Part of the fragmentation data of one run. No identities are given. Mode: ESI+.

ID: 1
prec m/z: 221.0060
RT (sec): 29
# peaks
ion 161.0023: 100 | ion 221.0057: 88 | ion 205.9822: 19 | ion 159.0067: 12 | ion 61.0111: 5

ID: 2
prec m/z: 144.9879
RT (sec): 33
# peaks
ion 62.0189: 100 | ion 114.9861: 59 | ion 79.0214: 58 | ion 134.9196: 43 | ion 123.9914: 40 |
ion 90.9476: 8 | ion 61.0110: 7 | ion 116.9091: 6 | ion 63.9981: 5 | ion 105.9808: 5

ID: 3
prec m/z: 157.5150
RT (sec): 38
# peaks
ion 116.0053: 100 | ion 107.0000: 43 | ion 79.0214: 11 | ion 86.0037: 8 | ion 125.0105: 7 |
ion 97.9945: 4

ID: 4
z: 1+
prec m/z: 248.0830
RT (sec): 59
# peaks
ion 248.0829: 100 | ion 187.9598: 28 | ion 170.9570: 7 | ion 78.0134: 6 | ion 152.9465: 6 |
ion 185.9646: 6 | ion 118.0760: 5

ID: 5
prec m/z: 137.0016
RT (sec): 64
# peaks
ion 116.0052: 100 | ion 86.0036: 73 | ion 106.9999: 52 | ion 76.9985: 26 | ion 95.0088: 18 |
ion 120.0014: 10 | ion 56.9653: 7 | ion 79.0214: 6 | ion 125.0106: 6 | ion 108.9950: 5 |
ion 97.9944: 5

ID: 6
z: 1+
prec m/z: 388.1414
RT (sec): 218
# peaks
ion 284.0580: 100 | ion 256.0632: 68 | ion 242.0475: 64 | ion 283.0544: 37 | ion 241.0440: 36 |
ion 255.0596: 34 | ion 302.0686: 19 | ion 183.0020: 14 | ion 219.0974: 14 | ion 352.1224: 11 |
ion 184.0051: 9 | ion 370.1308: 8 | ion 301.0648: 7 | ion 388.1412: 6

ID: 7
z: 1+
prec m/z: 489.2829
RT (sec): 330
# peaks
ion 489.2815: 100 | ion 185.0419: 24 | ion 187.0576: 14 | ion 108.1957: 5 | ion 95.4363: 4 |
ion 123.3983: 4 | ion 83.2124: 4 | ion 55.6504: 3 | ion 68.5702: 3

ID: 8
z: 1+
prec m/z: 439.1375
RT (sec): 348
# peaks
ion 239.0426: 100 | ion 169.0370: 35 | ion 395.1465: 31 | ion 293.0894: 31 | ion 439.1386: 30 |
ion 227.0428: 18 | ion 377.1376: 12 | ion 414.9162: 7 | ion 296.0179: 6 | ion 195.0529: 6 |
ion 290.9442: 6 | ion 136.1427: 5

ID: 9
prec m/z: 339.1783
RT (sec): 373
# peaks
ion 339.1776: 100 | ion 254.0183: 22 | ion 321.1674: 19 | ion 238.9946: 11 | ion 108.9659: 2 |
ion 157.1002: 1 | ion 65.9760: 1 | ion 60.9275: 1

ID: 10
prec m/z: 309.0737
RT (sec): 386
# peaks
ion 309.0734: 100 | ion 224.0081: 44

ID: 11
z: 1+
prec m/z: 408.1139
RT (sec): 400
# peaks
ion 408.1132: 100 | ion 225.0122: 20 | ion 224.0075: 10 | ion 267.8979: 4 | ion 235.0171: 4 |
ion 216.0475: 4

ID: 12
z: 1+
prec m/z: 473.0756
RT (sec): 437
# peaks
ion 473.0760: 100 | ion 241.0386: 31 | ion 309.0276: 17 | ion 223.0273: 12 | ion 399.0753: 8 |
ion 214.0626: 6 | ion 369.0282: 6 | ion 56.9654: 5 | ion 130.9574: 4 | ion 71.9973: 4

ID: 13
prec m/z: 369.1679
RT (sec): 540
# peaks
ion 369.1673: 100 | ion 219.0288: 12 | ion 237.0401: 10 | ion 277.0263: 5

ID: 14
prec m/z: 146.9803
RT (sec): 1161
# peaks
ion 124.0149: 100 | ion 123.9644: 50 | ion 142.0255: 14 | ion 64.9277: 11 | ion 105.9538: 5 |
ion 97.0076: 5 | ion 122.0193: 4

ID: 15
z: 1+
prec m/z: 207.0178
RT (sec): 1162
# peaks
ion 115.9641: 100 | ion 133.9747: 39 | ion 184.0016: 11 | ion 165.9910: 7 | ion 116.9719: 6 |
ion 156.9909: 5

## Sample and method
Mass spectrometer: Q Exactive
Preparation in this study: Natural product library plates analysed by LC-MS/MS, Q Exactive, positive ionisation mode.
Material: natural product library plate
Method: Q Exactive, positive mode
Dataset: NIH NPAC ACONN Natural Products - Q-Exactive - Positive
Keywords: Natural Products
